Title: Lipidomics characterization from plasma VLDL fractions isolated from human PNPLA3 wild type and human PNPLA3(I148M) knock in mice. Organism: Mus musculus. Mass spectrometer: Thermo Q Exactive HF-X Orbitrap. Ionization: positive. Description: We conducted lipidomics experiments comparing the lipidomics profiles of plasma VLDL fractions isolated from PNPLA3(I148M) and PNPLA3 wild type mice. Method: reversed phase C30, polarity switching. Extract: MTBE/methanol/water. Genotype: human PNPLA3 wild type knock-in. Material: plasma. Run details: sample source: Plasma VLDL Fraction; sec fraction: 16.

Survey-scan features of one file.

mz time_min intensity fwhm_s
898.786 20.84 1.2e8 6
969.823 20.84 8.8e6 6
903.741 20.84 7.6e6 7
224.698 20.84 8.3e5 6
919.717 20.84 8.2e5 6
224.949 20.84 5.9e5 7
224.691 20.85 1.0e6 7
966.829 20.85 8.3e5 6
224.942 20.85 6.5e5 6
965.829 20.85 6.2e5 13
224.774 20.85 5.4e5 13
872.771 20.86 2.5e8 7
943.808 20.86 2.0e7 6
218.194 20.86 1.9e6 6
915.814 20.86 1.6e6 7
928.798 20.86 1.3e6 5
250.988 20.86 1.2e6 519
1029.882 20.86 1.2e6 6
218.445 20.86 1.1e6 6
599.503 20.86 9.0e5 6
914.817 20.86 8.9e5 5
268.014 20.86 7.9e5 307
439.382 20.86 7.3e5 276
774.692 20.86 6.5e5 13
411.351 20.86 5.3e5 375
877.726 20.88 1.5e7 7
218.188 20.88 2.3e6 7
939.811 20.88 1.7e6 7
893.700 20.88 1.6e6 7
218.438 20.88 1.4e6 7
575.503 20.88 1.1e6 6
927.808 20.88 1.1e6 10
380.337 20.89 8.0e5 558
745.656 20.91 5.5e5 56
948.802 20.92 1.8e7 6
438.379 20.92 2.0e6 632
972.800 20.92 1.9e6 5
454.374 20.92 1.2e6 408
953.758 20.92 1.0e6 7
424.363 20.92 9.3e5 595
